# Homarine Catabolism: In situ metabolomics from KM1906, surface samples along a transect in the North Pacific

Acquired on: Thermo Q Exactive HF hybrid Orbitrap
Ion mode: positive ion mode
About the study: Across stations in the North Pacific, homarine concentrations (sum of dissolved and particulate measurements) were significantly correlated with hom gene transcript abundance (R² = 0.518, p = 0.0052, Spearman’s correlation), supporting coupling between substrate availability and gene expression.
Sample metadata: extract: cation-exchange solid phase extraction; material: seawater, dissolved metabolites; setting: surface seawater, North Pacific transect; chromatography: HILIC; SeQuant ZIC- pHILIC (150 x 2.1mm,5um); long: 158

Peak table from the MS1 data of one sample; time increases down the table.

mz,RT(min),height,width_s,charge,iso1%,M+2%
155.118,7.05,1.9e4,6,-,-,-
82.066,7.05,1.8e4,13,-,-,-
71.050,7.05,1.6e4,9,-,-,-
150.128,7.05,1.6e4,19,-,-,-
416.374,7.05,1.5e4,38,-,-,-
126.128,7.05,1.5e4,18,-,-,-
116.052,7.07,8.0e4,24,-,-,-
98.091,7.07,2.6e4,10,-,-,-
113.071,7.07,2.4e4,47,-,-,-
111.081,7.07,1.9e4,34,-,-,-
151.097,7.08,2.0e4,12,-,-,-
120.081,7.08,2.0e4,15,-,-,-
244.118,7.08,1.9e4,26,-,-,-
330.264,7.08,1.8e4,50,-,-,-
127.050,7.08,1.7e4,8,-,-,-
233.090,7.10,6.9e4,16,-,-,-
216.066,7.10,5.5e4,46,-,-,-
256.059,7.10,3.1e4,8,-,-,-
157.097,7.10,2.7e4,19,-,-,-
239.966,7.10,2.6e4,21,-,-,-
186.149,7.10,2.6e4,41,-,-,-
150.027,7.10,2.5e4,68,-,-,-
159.022,7.10,2.0e4,11,-,-,-
128.071,7.10,1.8e4,13,-,-,-
138.055,7.10,1.5e4,6,-,-,-
216.095,7.11,5.0e4,47,-,-,-
162.985,7.11,2.1e4,41,-,-,-
152.071,7.11,2.1e4,25,-,-,-
388.212,7.11,2.0e4,8,-,-,-
212.074,7.13,8.1e4,34,-,-,-
106.066,7.13,3.6e4,24,-,-,-
123.117,7.13,3.4e4,21,-,-,-
84.058,7.13,3.2e4,35,-,-,-
122.060,7.13,2.4e4,16,-,-,-
180.057,7.13,2.1e4,14,-,-,-
99.038,7.13,2.1e4,16,-,-,-
99.025,7.13,2.1e4,8,-,-,-
230.085,7.13,2.0e4,7,-,-,-
202.144,7.13,1.7e4,12,-,-,-
246.243,7.13,1.5e4,9,-,-,-
142.080,7.14,7.3e4,16,-,-,-
241.964,7.14,3.0e4,18,-,-,-
178.123,7.14,2.7e4,28,-,-,-
218.212,7.14,2.4e4,9,-,-,-
161.012,7.14,2.2e4,13,-,-,-
164.067,7.14,2.1e4,11,-,-,-
314.147,7.14,1.9e4,6,-,-,-
84.081,7.14,1.9e4,15,-,-,-
255.116,7.14,1.7e4,9,-,-,-
304.249,7.16,2.7e4,13,-,-,-
110.061,7.16,2.1e4,36,-,-,-
68.050,7.16,2.0e4,91,-,-,-
153.077,7.16,1.9e4,19,-,-,-
98.090,7.17,3.2e4,5,-,-,-
382.877,7.17,2.4e4,23,-,-,-
174.113,7.17,2.3e4,16,-,-,-
316.285,7.17,2.2e4,11,-,-,-
97.065,7.17,2.2e4,90,-,-,-
469.939,7.17,2.1e4,35,-,-,-
117.111,7.17,1.9e4,15,-,-,-
155.107,7.19,2.5e4,38,-,-,-
401.888,7.19,1.7e4,20,-,-,-
199.127,7.20,4.6e4,14,-,-,-
122.072,7.20,1.9e4,31,-,-,-
112.040,7.22,4.1e4,25,-,-,-
123.041,7.22,3.1e4,9,-,-,-
73.085,7.22,2.9e4,25,-,-,-
445.166,7.22,2.8e4,15,-,-,-
183.161,7.22,2.4e4,36,-,-,-
209.013,7.22,2.2e4,22,-,-,-
425.268,7.22,2.1e4,6,-,-,-
212.033,7.23,4.3e4,66,-,-,-
536.166,7.23,3.2e4,34,-,-,-
322.910,7.23,2.6e4,14,-,-,-
256.059,7.23,2.5e4,5,-,-,-
178.050,7.23,2.4e4,20,-,-,-
227.304,7.25,3.6e4,6,-,-,-
318.028,7.25,3.0e4,5,-,-,-
117.139,7.25,2.4e4,7,-,-,-
160.023,7.25,1.9e4,10,-,-,-
115.948,7.26,5.1e4,22,-,-,-
329.280,7.26,4.5e4,88,-,-,-
136.051,7.26,4.0e4,9,-,-,-
300.885,7.26,2.7e4,27,-,-,-
77.039,7.28,3.0e4,18,-,-,-
151.112,7.28,2.7e4,88,-,-,-
234.918,7.28,2.7e4,30,-,-,-
260.151,7.29,4.5e4,27,-,-,-
357.099,7.29,4.2e4,23,-,-,-
191.045,7.29,3.4e4,28,-,-,-
75.094,7.29,2.4e4,35,-,-,-
181.140,7.29,2.3e4,12,-,-,-
319.055,7.29,2.1e4,5,-,-,-
136.097,7.29,1.8e4,10,-,-,-
180.381,7.31,5.5e4,18,-,-,-
181.645,7.31,4.5e4,15,-,-,-
136.994,7.31,4.5e4,24,-,-,-
87.056,7.31,4.0e4,36,-,-,-
256.166,7.31,3.2e4,58,-,-,-
63.064,7.31,2.7e4,14,-,-,-
